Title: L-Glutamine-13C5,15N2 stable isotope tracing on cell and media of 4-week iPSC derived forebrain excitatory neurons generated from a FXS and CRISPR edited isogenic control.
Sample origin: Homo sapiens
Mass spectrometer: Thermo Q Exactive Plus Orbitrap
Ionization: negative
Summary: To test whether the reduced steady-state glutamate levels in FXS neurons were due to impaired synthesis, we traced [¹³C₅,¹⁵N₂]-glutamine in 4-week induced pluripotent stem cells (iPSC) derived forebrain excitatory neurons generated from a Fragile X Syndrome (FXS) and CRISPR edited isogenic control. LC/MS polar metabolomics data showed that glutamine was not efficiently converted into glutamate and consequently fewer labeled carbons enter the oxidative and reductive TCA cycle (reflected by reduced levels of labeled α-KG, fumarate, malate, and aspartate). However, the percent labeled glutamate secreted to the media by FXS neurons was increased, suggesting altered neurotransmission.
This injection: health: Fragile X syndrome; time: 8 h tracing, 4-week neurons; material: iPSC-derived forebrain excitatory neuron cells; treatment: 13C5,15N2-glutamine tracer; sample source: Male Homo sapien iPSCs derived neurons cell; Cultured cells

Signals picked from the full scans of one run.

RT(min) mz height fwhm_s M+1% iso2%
13.17 153.030 1.9e5 27 - -
13.17 168.041 1.9e5 26 - -
13.17 144.019 1.8e5 26 - -
13.17 180.041 1.8e5 25 - -
13.17 174.041 1.8e5 7 - -
13.17 79.029 1.8e5 40 - -
13.17 215.068 1.8e5 9 - -
13.17 117.045 1.8e5 29 - -
13.17 167.057 1.8e5 26 - -
13.17 115.050 1.8e5 40 - -
13.17 93.045 1.8e5 7 - -
13.17 215.057 1.8e5 6 - -
13.17 115.014 1.7e5 7 - -
13.17 201.089 1.7e5 14 - -
13.17 227.105 1.7e5 5 - -
13.17 258.100 1.7e5 9 - -
13.17 217.084 1.7e5 6 - -
13.17 259.095 1.7e5 4 - -
13.17 257.116 1.7e5 5 - -
13.17 269.116 1.7e5 13 - -
13.17 227.069 1.6e5 5 - -
13.17 218.104 1.6e5 27 - -
13.17 178.073 1.6e5 26 - -
13.17 95.060 1.6e5 27 - -
13.17 223.074 1.6e5 9 - -
13.17 221.068 1.6e5 4 - -
13.17 197.058 1.6e5 10 - -
13.17 254.105 1.5e5 5 - -
13.17 197.083 1.5e5 22 - -
13.17 149.082 1.5e5 23 - -
13.17 141.066 1.5e5 40 - -
13.17 187.073 1.5e5 25 - -
13.17 271.095 1.5e5 6 - -
13.17 153.066 1.5e5 42 - -
13.17 206.068 1.4e5 25 - -
13.17 139.061 1.4e5 6 - -
13.17 126.019 1.4e5 40 - -
13.17 188.046 1.4e5 9 - -
13.17 216.052 1.4e5 7 - -
13.17 264.101 1.4e5 6 - -
13.17 233.068 1.4e5 4 - -
13.17 188.082 1.4e5 25 - -
13.17 194.057 1.3e5 26 - -
13.17 231.100 1.3e5 10 - -
13.17 192.088 1.3e5 4 - -
13.17 207.052 1.3e5 23 - -
13.17 260.079 1.3e5 4 - -
13.17 249.090 1.3e5 4 - -
13.17 285.111 1.2e5 6 - -
13.17 174.030 1.2e5 7 - -
13.17 273.111 1.2e5 5 - -
13.17 256.095 1.2e5 5 - -
13.17 170.072 1.2e5 7 - -
13.17 229.073 1.2e5 6 - -
13.17 156.041 1.1e5 9 - -
13.17 181.051 1.1e5 9 - -
13.17 223.083 1.1e5 4 - -
13.17 167.045 1.1e5 39 - -
13.17 281.116 1.0e5 6 - -
13.17 266.116 1.0e5 4 - -
13.17 127.014 1.0e5 25 - -
13.17 96.044 9.8e4 46 - -
13.17 208.062 9.8e4 6 - -
13.17 245.079 9.6e4 4 - -
13.17 215.105 9.5e4 7 - -
13.17 156.031 9.5e4 6 - -
13.17 252.089 9.4e4 4 - -
13.17 199.098 9.3e4 12 - -
13.17 245.116 9.3e4 4 - -
13.17 201.041 9.1e4 9 - -
13.17 233.104 9.0e4 4 - -
13.17 192.041 8.9e4 9 - -
13.17 272.116 8.8e4 6 - -
13.17 290.116 8.6e4 4 13 -
13.17 265.085 8.5e4 7 - -
13.17 278.116 8.3e4 6 - -
13.17 298.106 8.0e4 4 - -
13.17 185.057 7.7e4 6 - -
13.17 140.034 7.7e4 29 - -
13.17 324.122 7.7e4 4 - -
13.17 261.111 7.7e4 4 - -
13.17 253.121 7.6e4 4 - -
13.17 297.111 7.3e4 6 - -
13.17 246.063 7.3e4 4 - -
13.17 287.127 7.3e4 4 - -
13.17 254.079 7.2e4 9 - -
13.17 262.095 7.1e4 7 - -
13.17 225.078 7.0e4 6 - -
13.17 271.132 6.9e4 4 - -
13.17 248.115 6.7e4 4 - -
13.17 258.111 6.5e4 4 - -
13.17 284.127 6.5e4 6 - -
13.19 391.168 1.0e5 25 - -
13.19 227.094 7.5e4 9 - -
13.19 247.084 6.5e4 7 - -
13.19 256.121 6.3e4 7 - -
13.19 286.106 6.2e4 4 - -
13.22 235.079 3.2e5 38 - -
13.24 176.071 8.0e4 30 - -
13.24 115.058 7.7e4 12 - -
